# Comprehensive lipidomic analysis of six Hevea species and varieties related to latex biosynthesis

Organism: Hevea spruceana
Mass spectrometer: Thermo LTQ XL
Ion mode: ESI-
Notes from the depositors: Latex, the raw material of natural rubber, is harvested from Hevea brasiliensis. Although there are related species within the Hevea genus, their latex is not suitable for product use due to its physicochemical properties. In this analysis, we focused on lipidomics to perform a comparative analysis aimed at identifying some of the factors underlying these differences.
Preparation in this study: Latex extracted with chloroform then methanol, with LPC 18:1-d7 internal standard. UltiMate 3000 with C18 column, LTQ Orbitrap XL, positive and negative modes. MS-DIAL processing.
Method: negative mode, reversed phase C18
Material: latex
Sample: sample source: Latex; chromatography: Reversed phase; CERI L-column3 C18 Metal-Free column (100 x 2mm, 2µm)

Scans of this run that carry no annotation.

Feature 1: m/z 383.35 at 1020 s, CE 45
107.47: 0.25
114.86: 0.28
150.60: 0.26
174.38: 0.34
194.05: 0.26
208.37: 0.25
240.29: 0.27
331.42: 0.26
335.55: 0.26
335.71: 0.29
337.35: 0.28
347.31: 0.27
354.36: 0.30
383.35: 1.00

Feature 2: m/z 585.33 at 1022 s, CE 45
103.10: 0.34
104.12: 0.34
109.23: 0.38
131.82: 0.33
146.91: 0.36
159.08: 1.00
176.46: 0.33
215.02: 0.36
315.08: 0.38
322.98: 0.35
435.42: 0.41
483.84: 0.35
583.50: 0.35
585.33: 0.53

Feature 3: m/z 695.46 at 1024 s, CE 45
111.07: 0.32
121.42: 0.32
157.22: 0.31
174.40: 0.31
193.64: 0.34
200.94: 0.35
209.40: 0.36
242.40: 0.33
350.78: 0.35
552.67: 0.36
695.15: 0.30
695.47: 1.00

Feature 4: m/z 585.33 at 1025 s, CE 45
111.22: 0.31
121.69: 0.39
127.69: 0.32
159.08: 1.00
159.59: 0.37
179.84: 0.33
221.29: 0.32
258.71: 0.35
263.33: 0.31
269.27: 0.34
313.98: 0.33
440.85: 0.39
461.49: 0.32
585.32: 0.51

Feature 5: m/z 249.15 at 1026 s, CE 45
116.41: 1.00
124.00: 0.96
159.91: 0.91
220.58: 0.95

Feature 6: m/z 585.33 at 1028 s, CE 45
105.98: 0.23
121.05: 0.30
142.89: 0.25
159.08: 1.00
159.14: 0.21
197.19: 0.31
323.68: 0.23
402.96: 0.25
406.59: 0.23
420.36: 0.25
585.33: 0.48

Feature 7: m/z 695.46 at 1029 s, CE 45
100.02: 0.58
115.50: 0.60
120.82: 0.57
153.11: 0.56
154.07: 0.59
180.56: 0.49
253.74: 0.51
272.57: 0.61
330.50: 0.55
350.49: 0.50
474.86: 0.59
551.33: 0.64
598.65: 0.48
695.46: 1.00

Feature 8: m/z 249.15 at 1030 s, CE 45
101.40: 0.77
116.64: 1.00
153.97: 0.87
159.65: 0.76
176.27: 0.73
194.54: 0.73
194.77: 0.72
199.64: 0.89
207.63: 0.78
241.28: 0.72

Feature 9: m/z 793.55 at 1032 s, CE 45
116.58: 0.32
122.57: 0.30
142.79: 0.32
145.55: 0.30
157.78: 0.29
210.78: 0.28
290.09: 0.34
305.87: 0.29
323.45: 0.30
378.77: 0.32
548.32: 0.29
749.22: 0.30
757.44: 0.34
793.55: 1.00

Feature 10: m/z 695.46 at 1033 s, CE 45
102.41: 0.54
130.55: 0.72
148.38: 0.57
153.15: 0.56
209.15: 0.50
217.76: 0.58
240.40: 0.51
275.92: 0.57
426.22: 0.74
589.21: 0.56
695.47: 1.00

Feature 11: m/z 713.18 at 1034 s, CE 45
144.86: 0.32
147.69: 0.25
163.04: 0.24
200.94: 0.25
209.97: 0.26
406.67: 0.27
423.19: 0.28
438.39: 0.25
476.04: 0.29
487.82: 0.25
626.14: 0.33
664.67: 0.25
669.19: 0.31
713.18: 1.00

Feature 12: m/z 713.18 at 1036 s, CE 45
113.54: 0.24
192.15: 0.20
199.94: 0.22
205.98: 0.24
215.19: 0.22
237.46: 0.20
304.23: 0.23
309.05: 0.20
316.57: 0.21
342.04: 0.21
430.44: 0.28
652.63: 0.22
669.19: 0.33
713.18: 1.00

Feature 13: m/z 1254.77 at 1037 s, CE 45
114.43: 0.59
144.42: 0.59
149.41: 0.64
252.41: 0.62
294.23: 0.58
406.43: 0.76
421.42: 0.67
592.15: 0.57
1129.38: 1.00

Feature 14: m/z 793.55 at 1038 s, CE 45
105.17: 0.65
105.60: 0.68
131.68: 0.65
136.27: 0.64
178.03: 0.62
184.27: 0.76
235.49: 0.68
264.20: 0.62
293.50: 0.68
347.07: 0.64
348.44: 0.66
426.39: 0.73
500.83: 0.67
793.55: 1.00

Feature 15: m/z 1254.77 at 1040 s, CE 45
105.80: 0.47
106.61: 0.54
108.27: 0.42
110.81: 0.56
115.34: 0.49
130.99: 0.56
143.12: 0.54
143.91: 0.53
190.92: 0.57
238.59: 0.48
386.82: 0.44
1129.35: 1.00

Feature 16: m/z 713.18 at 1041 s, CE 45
104.83: 0.23
122.12: 0.24
142.09: 0.20
146.89: 0.24
164.18: 0.22
184.94: 0.22
188.64: 0.21
189.44: 0.23
201.39: 0.21
240.10: 0.21
307.36: 0.22
478.73: 0.21
669.19: 0.37
713.18: 1.00

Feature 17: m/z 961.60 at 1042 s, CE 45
121.99: 0.95
130.28: 0.89
143.63: 0.91
152.85: 0.87
176.61: 0.93
180.38: 0.94
220.22: 0.86
239.95: 0.86
281.19: 1.00
320.71: 0.97
559.75: 0.89
572.79: 0.86
575.46: 0.99
709.77: 0.86

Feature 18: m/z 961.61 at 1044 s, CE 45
123.00: 0.77
214.03: 1.00
219.87: 0.88
235.55: 0.93
267.20: 0.87
299.96: 0.94
365.36: 0.82
408.04: 0.91
409.30: 0.96
410.72: 0.82
413.13: 0.85
560.07: 0.89
810.31: 0.82

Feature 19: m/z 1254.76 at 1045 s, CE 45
114.56: 0.55
124.89: 0.57
130.06: 0.58
139.35: 0.54
148.75: 0.61
152.61: 0.53
198.06: 0.58
225.65: 0.66
273.61: 0.55
462.32: 0.53
842.45: 0.56
904.53: 0.54
1129.35: 1.00
1131.64: 0.57

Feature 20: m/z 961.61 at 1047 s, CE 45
105.99: 0.91
106.43: 0.79
112.54: 0.83
136.47: 0.80
192.86: 0.86
217.63: 1.00
265.37: 0.85
316.42: 0.80
428.26: 0.80
532.74: 0.82
563.08: 0.79
572.64: 0.81
623.35: 0.89
814.17: 1.00

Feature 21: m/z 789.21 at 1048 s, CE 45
113.09: 0.30
139.42: 0.30
141.25: 0.34
142.54: 0.29
167.65: 0.29
202.78: 0.33
252.32: 0.28
271.57: 0.36
302.99: 0.34
491.77: 0.35
610.06: 0.34
612.46: 0.31
629.57: 0.29
789.21: 1.00

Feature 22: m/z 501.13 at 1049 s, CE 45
118.86: 0.23
126.14: 0.25
128.96: 0.24
163.46: 0.26
171.33: 0.24
175.21: 0.23
183.42: 0.27
202.00: 0.23
204.46: 0.23
221.48: 0.23
244.65: 0.25
336.50: 0.27
434.59: 0.24
501.13: 1.00

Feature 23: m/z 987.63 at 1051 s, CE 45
128.13: 0.83
136.21: 0.74
144.59: 0.76
158.05: 0.77
164.77: 0.76
175.61: 0.82
186.40: 0.73
227.23: 0.74
256.61: 0.85
424.37: 0.86
467.24: 0.80
710.69: 0.80
740.98: 1.00
906.54: 0.85

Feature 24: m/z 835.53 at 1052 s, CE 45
102.26: 0.28
176.18: 0.26
221.74: 0.26
257.27: 0.26
257.43: 0.25
326.33: 0.28
365.65: 0.29
542.45: 0.24
568.83: 0.25
835.53: 1.00

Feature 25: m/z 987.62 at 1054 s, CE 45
148.95: 0.78
159.19: 0.88
185.23: 0.86
199.08: 1.00
223.17: 0.72
237.00: 0.75
315.10: 0.98
317.98: 0.75
380.54: 0.81
461.54: 0.80
569.12: 0.80
702.28: 0.86
770.04: 0.84
795.96: 0.90

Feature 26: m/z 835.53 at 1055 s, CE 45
112.18: 0.25
146.55: 0.26
160.53: 0.25
185.12: 0.23
199.17: 0.25
213.34: 0.25
232.23: 0.25
323.30: 0.31
340.28: 0.25
541.68: 0.24
584.62: 0.24
629.99: 0.28
646.67: 0.25
835.53: 1.00

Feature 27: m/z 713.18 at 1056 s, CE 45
105.96: 0.25
110.52: 0.26
122.71: 0.32
132.77: 0.27
134.74: 0.30
144.16: 0.28
222.04: 0.27
335.09: 0.25
362.07: 0.32
377.27: 0.27
511.17: 0.29
634.60: 0.26
669.18: 0.44
713.18: 1.00

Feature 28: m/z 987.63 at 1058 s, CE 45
109.77: 0.95
114.55: 0.85
122.72: 0.79
132.69: 0.95
183.99: 0.80
188.09: 0.91
205.14: 0.80
226.33: 0.92
253.25: 0.91
403.43: 0.84
773.15: 0.78
851.43: 0.92
870.69: 0.86
933.54: 1.00

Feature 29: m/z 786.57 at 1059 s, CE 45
102.85: 0.85
106.96: 0.78
121.95: 0.87
194.24: 0.86
196.78: 0.90
198.53: 0.78
206.76: 1.00
220.62: 0.81
244.27: 0.84
346.43: 0.77
430.05: 0.90
480.67: 0.88
497.63: 0.80
678.40: 0.78

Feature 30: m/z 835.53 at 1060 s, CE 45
106.38: 0.32
109.80: 0.44
144.54: 0.33
207.94: 0.32
216.51: 0.33
217.32: 0.33
276.47: 0.32
301.67: 0.37
315.65: 0.31
335.97: 0.40
491.04: 0.41
574.47: 0.32
607.22: 0.37
835.53: 1.00

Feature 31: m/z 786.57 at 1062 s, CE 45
105.94: 0.37
107.27: 0.40
135.33: 0.39
196.21: 0.36
271.12: 0.53
277.32: 0.35
286.67: 0.39
296.63: 0.40
297.99: 0.42
337.79: 0.38
355.62: 0.42
632.23: 0.43
740.57: 1.00
772.27: 0.42

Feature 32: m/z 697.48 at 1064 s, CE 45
100.09: 0.18
153.00: 0.17
182.00: 0.18
186.46: 0.16
200.46: 0.17
231.69: 0.18
240.50: 0.18
241.47: 0.16
274.90: 0.18
279.23: 0.18
318.83: 0.18
356.85: 0.17
494.33: 0.16
697.48: 1.00

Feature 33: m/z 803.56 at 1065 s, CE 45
106.64: 1.00
122.09: 0.99
125.46: 0.92
192.37: 0.83
213.05: 0.85
220.47: 0.92
235.61: 0.87
274.15: 0.78
376.10: 0.84
448.81: 0.92
457.35: 0.77
542.56: 0.82
546.47: 0.89
705.63: 0.90

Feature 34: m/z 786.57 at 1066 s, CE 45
113.17: 0.43
220.08: 0.37
229.13: 0.40
240.83: 0.37
246.65: 0.35
260.45: 0.43
260.69: 0.40
277.34: 0.36
351.49: 0.40
363.02: 0.38
405.91: 0.42
429.83: 0.44
590.93: 0.37
740.57: 1.00

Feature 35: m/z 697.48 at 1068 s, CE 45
118.07: 0.11
168.99: 0.11
169.02: 0.11
187.74: 0.10
262.88: 0.09
279.23: 0.33
281.25: 0.29
303.77: 0.13
314.30: 0.12
389.60: 0.10
411.74: 0.11
453.52: 0.11
575.68: 0.11
697.48: 1.00

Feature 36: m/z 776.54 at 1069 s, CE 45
104.71: 0.30
117.36: 0.28
128.34: 0.27
145.47: 0.26
150.63: 0.27
159.69: 0.26
188.82: 0.28
199.11: 0.28
363.09: 0.27
366.42: 0.28
438.86: 0.29
446.87: 0.27
492.79: 0.25
776.54: 1.00

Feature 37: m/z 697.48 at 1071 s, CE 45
104.06: 0.14
112.59: 0.12
138.71: 0.12
144.13: 0.12
147.14: 0.13
152.81: 0.12
231.85: 0.12
267.48: 0.15
279.23: 0.16
362.67: 0.15
380.55: 0.13
408.76: 0.14
559.51: 0.13
697.48: 1.00

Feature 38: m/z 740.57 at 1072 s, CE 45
104.41: 0.16
108.28: 0.17
111.91: 0.20
112.65: 0.16
113.22: 0.17
126.86: 0.17
130.78: 0.16
163.50: 0.15
213.53: 0.18
295.06: 0.22
386.28: 0.17
402.66: 0.18
633.52: 0.17
740.56: 1.00

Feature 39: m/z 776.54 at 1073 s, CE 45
101.57: 0.27
103.67: 0.27
112.65: 0.27
115.49: 0.30
148.34: 0.31
156.77: 0.28
183.71: 0.27
285.38: 0.25
306.57: 0.30
415.23: 0.36
506.12: 0.36
760.43: 0.27
776.54: 1.00

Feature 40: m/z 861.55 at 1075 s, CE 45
118.71: 0.10
138.32: 0.08
152.61: 0.08
176.26: 0.09
202.15: 0.08
211.72: 0.09
241.48: 0.10
305.41: 0.07
346.90: 0.07
362.86: 0.10
419.45: 0.08
459.21: 0.08
594.90: 0.08
861.55: 1.00

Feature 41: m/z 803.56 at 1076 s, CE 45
103.50: 0.82
108.13: 0.79
139.02: 0.92
154.22: 1.00
171.11: 0.91
180.48: 0.81
264.70: 0.79
284.05: 0.96
302.73: 0.79
312.32: 0.80
367.35: 0.91
591.64: 0.83
740.42: 0.84
767.10: 0.77

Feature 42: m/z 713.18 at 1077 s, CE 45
106.77: 0.28
113.63: 0.31
115.76: 0.30
138.50: 0.32
153.93: 0.27
154.00: 0.27
169.39: 0.31
178.42: 0.28
257.76: 0.27
315.40: 0.27
329.24: 0.29
367.33: 0.31
484.93: 0.30
713.18: 1.00

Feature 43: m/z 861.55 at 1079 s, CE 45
103.66: 0.06
108.91: 0.08
113.48: 0.07
138.74: 0.07
162.28: 0.07
187.78: 0.07
204.39: 0.06
218.34: 0.07
333.89: 0.07
413.75: 0.07
434.92: 0.07
443.32: 0.09
685.31: 0.07
861.55: 1.00

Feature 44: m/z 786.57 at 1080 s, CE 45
119.49: 0.73
130.88: 0.77
163.36: 0.75
172.73: 0.78
210.62: 0.80
219.12: 0.83
261.53: 0.91
300.99: 0.83
343.90: 0.75
346.71: 0.75
375.28: 0.77
530.78: 1.00
646.81: 0.84
716.77: 0.80

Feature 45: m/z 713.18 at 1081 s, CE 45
102.30: 0.35
122.71: 0.29
134.85: 0.26
153.88: 0.29
193.11: 0.37
206.33: 0.34
421.69: 0.27
669.19: 0.45
713.18: 1.00

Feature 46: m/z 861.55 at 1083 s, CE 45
134.73: 0.13
159.18: 0.13
172.94: 0.11
173.44: 0.13
173.62: 0.12
202.09: 0.13
202.39: 0.12
259.11: 0.11
366.52: 0.12
516.72: 0.12
517.73: 0.12
556.32: 0.12
843.34: 0.11
861.55: 1.00

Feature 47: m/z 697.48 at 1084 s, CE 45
108.16: 0.22
112.42: 0.18
171.42: 0.19
179.00: 0.17
206.64: 0.21
217.20: 0.19
323.24: 0.17
323.62: 0.20
324.04: 0.19
343.93: 0.17
354.21: 0.20
460.68: 0.19
515.41: 0.19
697.48: 1.00

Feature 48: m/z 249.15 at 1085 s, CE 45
112.42: 0.78
189.64: 0.81
215.12: 1.00

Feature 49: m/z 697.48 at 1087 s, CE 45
128.88: 0.33
142.01: 0.33
148.40: 0.38
179.15: 0.41
259.02: 0.34
266.83: 0.36
269.41: 0.46
281.24: 0.40
296.29: 0.37
321.00: 0.35
329.70: 0.38
337.03: 0.42
560.76: 0.43
697.47: 1.00

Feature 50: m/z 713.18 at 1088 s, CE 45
103.43: 0.30
117.49: 0.30
118.66: 0.30
120.36: 0.27
150.07: 0.37
161.21: 0.37
191.97: 0.36
261.36: 0.33
391.20: 0.30
489.86: 0.32
502.58: 0.32
695.94: 0.29
713.17: 1.00

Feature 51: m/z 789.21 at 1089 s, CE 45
102.48: 0.37
109.77: 0.34
120.46: 0.39
150.75: 0.35
190.19: 0.40
207.19: 0.35
258.73: 0.40
437.59: 0.44
567.50: 0.36
630.74: 0.35
680.41: 0.37
705.67: 0.40
743.72: 0.36
789.21: 1.00

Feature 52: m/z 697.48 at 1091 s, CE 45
103.90: 0.48
118.55: 0.47
150.91: 0.54
159.70: 0.49
178.70: 0.50
201.47: 0.49
223.89: 0.48
243.80: 0.46
277.54: 0.47
292.89: 0.48
311.03: 0.47
386.44: 0.48
454.36: 0.59
697.49: 1.00

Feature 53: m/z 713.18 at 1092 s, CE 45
109.93: 0.22
128.76: 0.23
137.40: 0.23
172.49: 0.20
223.07: 0.25
306.19: 0.28
332.53: 0.24
378.16: 0.21
380.41: 0.27
392.10: 0.21
464.64: 0.27
669.18: 0.32
687.95: 0.22
713.18: 1.00

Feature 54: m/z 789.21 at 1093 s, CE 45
101.24: 0.27
106.53: 0.27
111.52: 0.27
135.18: 0.32
138.95: 0.28
158.29: 0.27
169.13: 0.30
186.17: 0.28
201.38: 0.34
211.68: 0.29
252.40: 0.33
461.51: 0.28
762.47: 0.28
789.20: 1.00

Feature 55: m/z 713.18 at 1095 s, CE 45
113.60: 0.17
113.71: 0.16
141.36: 0.17
142.34: 0.19
144.48: 0.15
208.53: 0.17
224.62: 0.17
251.39: 0.17
254.59: 0.17
446.74: 0.20
455.08: 0.17
629.08: 0.17
669.19: 0.21
713.18: 1.00

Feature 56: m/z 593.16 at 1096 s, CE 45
104.70: 0.40
119.33: 0.42
126.15: 0.44
134.12: 0.39
188.37: 0.42
195.67: 0.39
219.68: 0.42
225.98: 0.46
291.82: 0.40
330.48: 0.49
399.58: 0.40
490.26: 0.54
558.65: 0.41
593.16: 1.00

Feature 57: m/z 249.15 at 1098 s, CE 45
100.74: 0.78
114.24: 0.98
120.80: 0.89
125.38: 0.81
151.05: 0.84
178.26: 0.85
178.52: 0.89
183.68: 0.86
209.37: 1.00
223.16: 0.77

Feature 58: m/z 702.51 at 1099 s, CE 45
107.23: 0.52
112.74: 0.47
133.06: 0.48
221.21: 0.45
243.89: 0.55
254.56: 0.47
267.23: 0.55
305.64: 0.46
345.55: 0.44
393.61: 0.44
469.96: 0.53
576.84: 0.47
659.65: 0.47
702.51: 1.00

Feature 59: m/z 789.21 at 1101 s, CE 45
115.89: 0.28
137.28: 0.27
137.94: 0.28
159.73: 0.29
170.41: 0.28
186.26: 0.31
211.20: 0.30
223.47: 0.34
317.51: 0.30
319.57: 0.30
490.83: 0.32
598.36: 0.31
647.25: 0.31
789.21: 1.00

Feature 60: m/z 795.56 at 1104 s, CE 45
101.75: 0.29
104.56: 0.29
106.80: 0.32
107.92: 0.30
114.34: 0.29
124.04: 0.33
145.54: 0.32
180.45: 0.27
214.24: 0.32
235.90: 0.30
296.26: 0.32
307.27: 0.27
577.69: 0.32
795.56: 1.00
